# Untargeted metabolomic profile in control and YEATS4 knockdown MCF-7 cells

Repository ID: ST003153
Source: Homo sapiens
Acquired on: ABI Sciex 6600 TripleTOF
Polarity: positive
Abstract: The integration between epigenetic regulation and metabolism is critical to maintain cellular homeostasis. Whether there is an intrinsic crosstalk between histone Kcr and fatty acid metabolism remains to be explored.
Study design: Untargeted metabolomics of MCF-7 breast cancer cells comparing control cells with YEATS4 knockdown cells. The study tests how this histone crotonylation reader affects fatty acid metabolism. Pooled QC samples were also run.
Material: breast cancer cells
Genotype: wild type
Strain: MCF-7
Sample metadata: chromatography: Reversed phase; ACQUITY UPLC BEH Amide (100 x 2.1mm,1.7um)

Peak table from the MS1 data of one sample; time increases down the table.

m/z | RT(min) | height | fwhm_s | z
448.360 | 2.50 | 7.6e3 | 3 | -
450.373 | 2.50 | 3.2e3 | 5 | -
371.330 | 2.50 | 3.0e3 | 22 | -
440.388 | 2.50 | 2.0e3 | 4 | -
524.356 | 2.50 | 1.9e3 | 3 | -
182.196 | 2.50 | 1.7e3 | 5 | -
686.235 | 2.50 | 1.4e3 | 5 | 1
171.101 | 2.50 | 1.4e3 | 7 | -
158.048 | 2.51 | 4.4e3 | 3 | -
449.362 | 2.51 | 3.7e3 | 5 | -
751.603 | 2.51 | 2.5e3 | 4 | -
92.027 | 2.51 | 2.3e3 | 6 | -
452.388 | 2.51 | 1.7e3 | 4 | -
442.405 | 2.51 | 1.6e3 | 3 | -
126.069 | 2.51 | 1.3e3 | 5 | -
109.054 | 2.52 | 9.5e3 | 6 | -
135.656 | 2.52 | 6.4e3 | 6 | -
271.125 | 2.52 | 4.2e3 | 6 | -
458.355 | 2.52 | 3.7e3 | 5 | -
706.564 | 2.52 | 2.9e3 | 3 | -
453.363 | 2.52 | 2.1e3 | 7 | -
798.537 | 2.52 | 1.3e3 | 8 | -
522.339 | 2.52 | 1.3e3 | 3 | -
530.378 | 2.53 | 6.0e3 | 4 | 1
729.620 | 2.53 | 3.1e3 | 12 | -
699.571 | 2.53 | 2.9e3 | 8 | -
783.547 | 2.53 | 1.7e3 | 3 | -
698.552 | 2.53 | 1.5e3 | 3 | -
514.300 | 2.53 | 1.3e3 | 3 | -
392.305 | 2.54 | 6.1e3 | 7 | 1
741.558 | 2.54 | 4.8e3 | 5 | 1
319.013 | 2.54 | 4.4e3 | 4 | -
697.555 | 2.54 | 4.2e3 | 4 | 1
353.199 | 2.54 | 4.2e3 | 3 | -
739.541 | 2.54 | 3.8e3 | 3 | 1
94.042 | 2.54 | 3.1e3 | 7 | -
527.111 | 2.54 | 2.9e3 | 3 | 1
289.053 | 2.54 | 2.8e3 | 4 | -
457.345 | 2.54 | 2.6e3 | 4 | -
310.217 | 2.54 | 2.5e3 | 5 | -
345.146 | 2.54 | 2.3e3 | 8 | -
528.367 | 2.54 | 1.7e3 | 4 | -
695.540 | 2.54 | 1.5e3 | 3 | -
118.090 | 2.54 | 1.4e3 | 8 | -
712.575 | 2.54 | 1.3e3 | 4 | -
422.355 | 2.56 | 1.3e4 | 3 | 1
414.374 | 2.56 | 1.2e4 | 3 | -
343.309 | 2.56 | 6.7e3 | 3 | -
412.359 | 2.56 | 6.5e3 | 4 | -
432.341 | 2.56 | 5.8e3 | 5 | 1
833.688 | 2.56 | 3.8e3 | 4 | -
585.074 | 2.56 | 3.5e3 | 3 | -
563.090 | 2.56 | 3.0e3 | 3 | -
325.030 | 2.56 | 3.0e3 | 3 | -
347.013 | 2.56 | 2.7e3 | 3 | -
420.340 | 2.56 | 2.4e3 | 6 | -
376.973 | 2.56 | 1.8e3 | 5 | -
404.974 | 2.56 | 1.8e3 | 6 | -
717.621 | 2.56 | 1.6e3 | 3 | -
715.602 | 2.56 | 1.5e3 | 6 | -
509.111 | 2.56 | 1.4e3 | 6 | -
132.048 | 2.56 | 1.3e3 | 3 | -
297.149 | 2.57 | 4.1e3 | 6 | -
805.655 | 2.57 | 3.2e3 | 3 | -
687.571 | 2.57 | 3.1e3 | 4 | -
490.420 | 2.57 | 2.4e3 | 4 | -
720.580 | 2.57 | 1.9e3 | 4 | -
70.030 | 2.57 | 1.7e3 | 5 | -
220.115 | 2.57 | 1.6e3 | 7 | -
140.086 | 2.57 | 1.5e3 | 8 | -
689.587 | 2.58 | 1.3e4 | 4 | 1
494.380 | 2.58 | 7.6e3 | 4 | 1
760.613 | 2.58 | 5.4e3 | 8 | 1
298.109 | 2.58 | 3.6e3 | 6 | 1
192.108 | 2.58 | 2.9e3 | 10 | -
598.411 | 2.58 | 2.7e3 | 4 | 1
96.010 | 2.58 | 2.4e3 | 4 | -
673.555 | 2.59 | 1.1e4 | 4 | 1
366.292 | 2.59 | 5.7e3 | 5 | 1
317.202 | 2.59 | 4.7e3 | 5 | -
250.995 | 2.59 | 4.4e3 | 6 | -
238.116 | 2.59 | 3.8e3 | 11 | -
133.053 | 2.59 | 3.7e3 | 4 | -
634.505 | 2.59 | 3.3e3 | 5 | -
746.604 | 2.59 | 2.2e3 | 5 | -
808.614 | 2.59 | 1.4e3 | 9 | -
257.122 | 2.60 | 1.2e4 | 4 | 1
462.388 | 2.60 | 5.8e3 | 4 | 1
568.363 | 2.60 | 5.6e3 | 4 | 1
487.124 | 2.60 | 4.6e3 | 5 | -
284.108 | 2.60 | 3.6e3 | 15 | -
632.490 | 2.60 | 3.4e3 | 4 | 1
536.426 | 2.60 | 3.1e3 | 5 | 1
550.409 | 2.60 | 2.8e3 | 4 | 1
661.555 | 2.60 | 2.7e3 | 4 | 1
570.378 | 2.60 | 2.2e3 | 5 | -
656.487 | 2.60 | 2.1e3 | 5 | -
478.348 | 2.60 | 2.0e3 | 5 | -
488.108 | 2.60 | 1.7e3 | 8 | -
157.079 | 2.60 | 1.6e3 | 6 | -
347.129 | 2.60 | 1.3e3 | 7 | -
386.342 | 2.61 | 1.1e4 | 3 | 1
654.476 | 2.61 | 3.7e3 | 4 | 1
448.372 | 2.61 | 2.6e3 | 5 | -
406.323 | 2.61 | 2.3e3 | 6 | 1
647.538 | 2.61 | 2.2e3 | 5 | 1
630.474 | 2.61 | 2.1e3 | 5 | 1
450.388 | 2.61 | 1.4e3 | 3 | -
571.380 | 2.61 | 1.3e3 | 4 | -
272.109 | 2.62 | 3.2e3 | 3 | -
94.042 | 2.63 | 3.7e3 | 5 | -
136.637 | 2.63 | 3.7e3 | 8 | -
394.324 | 2.63 | 1.8e3 | 7 | -
658.091 | 2.63 | 1.3e3 | 6 | -
273.095 | 2.64 | 6.3e3 | 6 | -
345.297 | 2.64 | 3.5e3 | 3 | -
607.479 | 2.64 | 1.9e3 | 7 | -
713.095 | 2.64 | 1.3e3 | 6 | -
250.114 | 2.65 | 1.3e4 | 4 | 1
181.016 | 2.65 | 4.6e3 | 4 | -
489.336 | 2.65 | 1.6e3 | 5 | -
196.991 | 2.65 | 1.5e3 | 3 | -
370.309 | 2.66 | 1.3e4 | 3 | -
295.077 | 2.66 | 1.1e4 | 4 | 1
227.133 | 2.66 | 1.1e4 | 4 | 1
175.006 | 2.66 | 1.0e4 | 4 | -
626.442 | 2.66 | 7.0e3 | 6 | -
86.074 | 2.66 | 6.5e3 | 3 | -
560.337 | 2.66 | 2.5e3 | 5 | -
196.188 | 2.66 | 2.4e3 | 5 | -
113.727 | 2.66 | 2.2e3 | 5 | -
381.179 | 2.66 | 1.7e3 | 4 | -
704.604 | 2.67 | 1.2e4 | 4 | -
723.567 | 2.67 | 7.8e3 | 3 | 1
160.140 | 2.67 | 7.2e3 | 2 | -
725.584 | 2.67 | 6.5e3 | 3 | -
422.355 | 2.67 | 5.5e3 | 3 | 1
741.563 | 2.67 | 3.2e3 | 3 | -
102.935 | 2.67 | 2.5e3 | 11 | -
383.165 | 2.67 | 2.0e3 | 7 | -
242.069 | 2.67 | 2.0e3 | 3 | -
616.252 | 2.67 | 1.6e3 | 2 | -
931.592 | 2.67 | 1.6e3 | 4 | -
391.297 | 2.67 | 1.6e3 | 6 | -
101.062 | 2.67 | 1.6e3 | 3 | -
238.116 | 2.68 | 9.2e3 | 4 | 1
452.333 | 2.68 | 8.7e3 | 8 | 1
192.109 | 2.68 | 8.6e3 | 3 | -
647.186 | 2.68 | 4.6e3 | 4 | -
542.344 | 2.68 | 3.7e3 | 7 | -
371.330 | 2.68 | 3.3e3 | 9 | -
689.583 | 2.68 | 3.2e3 | 3 | 1
579.444 | 2.68 | 2.4e3 | 4 | -
282.083 | 2.68 | 2.0e3 | 3 | -
343.280 | 2.68 | 2.0e3 | 7 | -
477.194 | 2.68 | 2.0e3 | 6 | -
317.201 | 2.69 | 8.4e3 | 3 | 1
312.122 | 2.69 | 6.1e3 | 7 | 1
518.341 | 2.69 | 4.1e3 | 4 | -
265.114 | 2.69 | 2.9e3 | 6 | -
366.291 | 2.69 | 2.8e3 | 4 | -
290.098 | 2.69 | 2.4e3 | 7 | -
780.585 | 2.69 | 1.6e3 | 3 | -
612.217 | 2.69 | 1.6e3 | 4 | -
481.369 | 2.70 | 9.2e3 | 3 | 1
542.216 | 2.70 | 5.0e3 | 6 | -
599.419 | 2.70 | 4.7e3 | 4 | -
697.553 | 2.70 | 3.9e3 | 4 | -
263.105 | 2.70 | 3.7e3 | 6 | -
673.557 | 2.70 | 3.5e3 | 4 | -
83.012 | 2.70 | 3.1e3 | 91 | -
607.089 | 2.70 | 2.7e3 | 6 | -
376.275 | 2.70 | 2.6e3 | 7 | -
717.090 | 2.70 | 2.6e3 | 7 | -
478.349 | 2.70 | 2.4e3 | 4 | 1
501.081 | 2.70 | 2.3e3 | 4 | -
327.022 | 2.70 | 2.0e3 | 10 | -
734.594 | 2.70 | 2.0e3 | 6 | -
169.140 | 2.70 | 2.0e3 | 4 | -
495.082 | 2.70 | 2.0e3 | 7 | -
237.204 | 2.70 | 2.0e3 | 6 | -
534.320 | 2.70 | 1.6e3 | 3 | -
178.077 | 2.70 | 1.6e3 | 6 | -
706.567 | 2.70 | 1.6e3 | 11 | 1
782.612 | 2.70 | 1.6e3 | 6 | -
652.458 | 2.70 | 1.6e3 | 9 | -
561.225 | 2.70 | 1.6e3 | 6 | -
568.362 | 2.71 | 6.1e3 | 6 | -
390.107 | 2.71 | 5.8e3 | 5 | 1
258.121 | 2.71 | 3.3e3 | 6 | -
646.189 | 2.71 | 2.6e3 | 5 | -
393.306 | 2.71 | 2.6e3 | 6 | -
632.489 | 2.71 | 2.5e3 | 3 | 1
759.255 | 2.71 | 2.0e3 | 5 | 3
569.375 | 2.71 | 2.0e3 | 7 | -
388.241 | 2.71 | 2.0e3 | 6 | -
648.192 | 2.71 | 1.6e3 | 7 | -
330.276 | 2.71 | 1.6e3 | 4 | -
570.375 | 2.73 | 6.1e3 | 4 | 1
711.101 | 2.73 | 4.6e3 | 6 | -
112.054 | 2.73 | 4.4e3 | 6 | -
569.364 | 2.73 | 4.4e3 | 4 | -
311.126 | 2.73 | 4.3e3 | 6 | -
662.088 | 2.73 | 3.0e3 | 6 | -
656.097 | 2.73 | 2.9e3 | 9 | -
654.476 | 2.73 | 2.9e3 | 3 | 1
647.542 | 2.73 | 2.8e3 | 2 | -
503.069 | 2.73 | 2.4e3 | 6 | -
490.375 | 2.73 | 2.2e3 | 4 | -
630.476 | 2.73 | 2.2e3 | 5 | -
663.479 | 2.73 | 2.2e3 | 10 | -
446.070 | 2.73 | 2.2e3 | 7 | -
634.501 | 2.73 | 2.0e3 | 4 | -
565.424 | 2.73 | 1.6e3 | 6 | -
163.137 | 2.73 | 1.6e3 | 4 | -
447.365 | 2.73 | 1.5e3 | 6 | -
294.112 | 2.74 | 1.4e4 | 7 | -
371.097 | 2.74 | 1.0e4 | 6 | -
628.459 | 2.74 | 6.4e3 | 2 | 1
293.116 | 2.74 | 3.8e3 | 9 | -
494.082 | 2.74 | 2.9e3 | 6 | -
760.618 | 2.74 | 2.6e3 | 11 | -
416.099 | 2.74 | 2.0e3 | 6 | -
329.017 | 2.74 | 2.0e3 | 8 | -
476.333 | 2.74 | 1.7e3 | 3 | -
571.062 | 2.74 | 1.5e3 | 6 | -
342.275 | 2.75 | 1.1e4 | 4 | -
538.408 | 2.75 | 7.9e3 | 5 | 1
606.472 | 2.75 | 6.3e3 | 3 | 1
546.375 | 2.75 | 6.2e3 | 8 | 1
548.391 | 2.75 | 6.2e3 | 4 | 1
704.553 | 2.75 | 3.8e3 | 11 | -
604.457 | 2.75 | 2.5e3 | 2 | -
468.082 | 2.75 | 2.5e3 | 7 | 1
572.061 | 2.75 | 2.4e3 | 6 | -
184.080 | 2.75 | 2.0e3 | 12 | -
389.108 | 2.75 | 1.9e3 | 6 | -
464.332 | 2.75 | 1.6e3 | 9 | -
719.603 | 2.75 | 1.5e3 | 6 | -
626.443 | 2.76 | 1.1e4 | 2 | -
536.392 | 2.76 | 8.1e3 | 4 | 1
497.078 | 2.76 | 3.4e3 | 9 | -
542.349 | 2.76 | 3.1e3 | 6 | -
310.212 | 2.76 | 2.9e3 | 9 | -
102.130 | 2.76 | 2.7e3 | 9 | -
580.457 | 2.76 | 1.6e3 | 3 | -
555.416 | 2.77 | 3.9e3 | 3 | -
250.996 | 2.77 | 2.9e3 | 19 | -
453.337 | 2.77 | 2.6e3 | 2 | -
198.155 | 2.77 | 2.2e3 | 7 | -
602.368 | 2.77 | 2.1e3 | 4 | -
259.101 | 2.77 | 1.8e3 | 4 | -
578.440 | 2.78 | 4.8e3 | 3 | -
438.312 | 2.78 | 3.0e3 | 8 | 1
390.101 | 2.78 | 2.8e3 | 3 | -
500.298 | 2.78 | 2.4e3 | 4 | 1
124.090 | 2.79 | 5.3e3 | 22 | 1
438.317 | 2.79 | 3.3e3 | 5 | -
208.176 | 2.79 | 2.0e3 | 11 | -
564.425 | 2.79 | 1.8e3 | 7 | -
601.360 | 2.79 | 1.7e3 | 9 | -
520.776 | 2.79 | 1.4e3 | 5 | -
204.130 | 2.80 | 1.2e4 | 3 | -
511.378 | 2.80 | 8.4e3 | 10 | 1
186.120 | 2.80 | 3.7e3 | 4 | -
226.091 | 2.80 | 1.8e3 | 6 | -
86.099 | 2.81 | 2.2e3 | 3 | -
442.371 | 2.81 | 2.1e3 | 3 | 1
508.361 | 2.82 | 1.4e4 | 10 | 1
87.046 | 2.82 | 7.2e3 | 3 | -
649.545 | 2.82 | 2.9e3 | 6 | 1
556.360 | 2.82 | 1.8e3 | 4 | -
574.339 | 2.83 | 9.4e3 | 4 | 1
502.313 | 2.83 | 7.7e3 | 5 | 1
303.185 | 2.83 | 5.8e3 | 3 | 1
627.559 | 2.83 | 3.2e3 | 7 | 1
651.560 | 2.83 | 2.4e3 | 8 | 1
414.312 | 2.83 | 2.3e3 | 4 | 1
623.527 | 2.84 | 8.9e3 | 3 | 1
625.545 | 2.84 | 7.4e3 | 4 | 1
354.157 | 2.84 | 6.6e3 | 4 | 1
704.392 | 2.84 | 3.0e3 | 3 | 1
651.564 | 2.84 | 2.1e3 | 6 | 1
572.324 | 2.84 | 2.0e3 | 4 | 1
563.287 | 2.84 | 1.5e3 | 4 | 1
398.164 | 2.84 | 1.5e3 | 4 | -
902.617 | 2.84 | 1.4e3 | 7 | 1
245.195 | 2.85 | 5.0e3 | 4 | 1
316.260 | 2.85 | 3.7e3 | 3 | -
599.528 | 2.85 | 3.5e3 | 3 | -
499.080 | 2.85 | 2.5e3 | 13 | -
224.075 | 2.85 | 2.3e3 | 4 | -
602.369 | 2.85 | 2.1e3 | 3 | -
883.569 | 2.85 | 1.9e3 | 3 | 1
597.510 | 2.85 | 1.5e3 | 3 | 1
339.302 | 2.86 | 4.1e3 | 3 | 1
444.385 | 2.86 | 2.4e3 | 3 | -
376.205 | 2.87 | 1.2e4 | 3 | 1
166.079 | 2.87 | 7.7e3 | 4 | -
287.153 | 2.87 | 6.6e3 | 3 | -
203.146 | 2.87 | 5.8e3 | 3 | -
194.088 | 2.87 | 4.5e3 | 3 | -
442.369 | 2.87 | 2.3e3 | 7 | -
91.057 | 2.87 | 1.8e3 | 3 | -
144.085 | 2.88 | 6.9e3 | 3 | -
393.301 | 2.88 | 3.3e3 | 5 | 1
521.362 | 2.88 | 2.8e3 | 3 | -
329.163 | 2.89 | 1.6e3 | 3 | -
222.087 | 2.91 | 8.9e3 | 3 | -
174.081 | 2.91 | 6.0e3 | 3 | -
176.079 | 2.91 | 5.4e3 | 3 | -
478.348 | 2.91 | 4.1e3 | 6 | -
600.335 | 2.91 | 3.9e3 | 2 | 1
204.076 | 2.91 | 3.4e3 | 2 | -
494.837 | 2.91 | 2.6e3 | 3 | -
504.327 | 2.91 | 2.0e3 | 9 | -
263.151 | 2.91 | 1.9e3 | 3 | -
836.580 | 2.91 | 1.8e3 | 16 | 1
554.306 | 2.91 | 1.8e3 | 3 | 1
599.337 | 2.91 | 1.7e3 | 3 | -
715.094 | 2.92 | 3.4e3 | 17 | -
609.083 | 2.92 | 2.6e3 | 5 | -
576.531 | 2.92 | 2.6e3 | 3 | -
603.090 | 2.92 | 2.2e3 | 5 | 1
709.101 | 2.92 | 2.0e3 | 18 | 1
600.531 | 2.92 | 1.9e3 | 7 | 1
546.305 | 2.92 | 1.7e3 | 7 | -
526.314 | 2.92 | 1.6e3 | 3 | -
444.075 | 2.92 | 1.3e3 | 15 | -
400.297 | 2.93 | 4.5e3 | 5 | 1
416.354 | 2.93 | 3.5e3 | 7 | 1
713.097 | 2.94 | 4.9e3 | 17 | -
499.075 | 2.94 | 4.5e3 | 13 | 1
658.095 | 2.94 | 3.2e3 | 18 | -
660.091 | 2.94 | 3.2e3 | 18 | 1
605.089 | 2.94 | 2.8e3 | 13 | 1
664.085 | 2.94 | 1.4e3 | 18 | -
186.106 | 2.95 | 9.4e3 | 3 | -
109.062 | 2.95 | 8.3e3 | 3 | -
493.395 | 2.95 | 3.4e3 | 5 | -
105.036 | 2.95 | 3.1e3 | 3 | -
487.125 | 2.95 | 2.6e3 | 4 | -
484.347 | 2.95 | 1.9e3 | 4 | -
575.526 | 2.97 | 6.2e3 | 3 | -
164.062 | 2.97 | 5.6e3 | 3 | -
491.380 | 2.97 | 3.5e3 | 3 | 1
472.114 | 2.97 | 3.4e3 | 3 | -
462.316 | 2.97 | 3.2e3 | 3 | 1
74.933 | 2.97 | 2.4e3 | 14 | -
121.043 | 2.97 | 2.4e3 | 3 | -
176.043 | 2.97 | 2.2e3 | 3 | -
245.104 | 2.97 | 2.2e3 | 5 | -
223.052 | 2.97 | 1.7e3 | 4 | -
414.341 | 2.97 | 1.6e3 | 5 | 1
450.314 | 2.97 | 1.4e3 | 3 | -
490.309 | 2.98 | 6.3e3 | 3 | -
266.099 | 2.98 | 6.1e3 | 8 | 1
518.280 | 2.98 | 2.6e3 | 3 | 1
316.297 | 2.98 | 2.5e3 | 3 | 1
577.539 | 2.98 | 2.2e3 | 7 | -
474.275 | 2.98 | 1.6e3 | 6 | -
318.313 | 2.98 | 1.5e3 | 3 | -
208.140 | 2.99 | 4.7e3 | 3 | -
144.106 | 2.99 | 4.4e3 | 3 | -
549.511 | 2.99 | 3.8e3 | 4 | 1
466.314 | 2.99 | 3.4e3 | 8 | 1
478.311 | 2.99 | 3.3e3 | 3 | 1
145.080 | 2.99 | 3.0e3 | 18 | -
190.114 | 2.99 | 2.6e3 | 3 | -
210.141 | 2.99 | 2.5e3 | 8 | -
298.107 | 2.99 | 2.3e3 | 6 | 1
127.101 | 2.99 | 1.3e3 | 18 | -
476.294 | 3.01 | 6.0e3 | 4 | 1
123.059 | 3.01 | 5.0e3 | 44 | -
436.299 | 3.01 | 4.0e3 | 6 | 1
492.262 | 3.01 | 2.6e3 | 4 | 1
547.493 | 3.01 | 2.0e3 | 7 | 1
313.286 | 3.01 | 1.8e3 | 6 | 1
247.154 | 3.02 | 1.3e4 | 4 | 1
388.322 | 3.02 | 4.9e3 | 6 | 1
188.077 | 3.02 | 4.6e3 | 4 | 1
386.306 | 3.02 | 2.2e3 | 6 | 1
284.110 | 3.03 | 1.3e4 | 13 | 1
174.108 | 3.03 | 1.9e3 | 21 | -
130.069 | 3.04 | 3.3e3 | 9 | 1
112.053 | 3.04 | 2.6e3 | 4 | -
440.294 | 3.04 | 1.4e3 | 7 | 1
263.106 | 3.04 | 1.3e3 | 31 | -
152.062 | 3.05 | 2.0e3 | 4 | -
293.065 | 3.05 | 1.4e3 | 4 | -
320.109 | 3.07 | 1.3e3 | 4 | -
426.279 | 3.08 | 4.9e3 | 6 | 1
231.179 | 3.08 | 4.2e3 | 6 | 1
218.100 | 3.08 | 3.8e3 | 20 | -
274.285 | 3.08 | 2.2e3 | 3 | 1
144.070 | 3.09 | 1.2e4 | 3 | -
150.060 | 3.09 | 6.9e3 | 23 | 1
192.075 | 3.09 | 5.3e3 | 3 | -
230.024 | 3.09 | 3.6e3 | 3 | -
146.068 | 3.09 | 3.1e3 | 3 | -
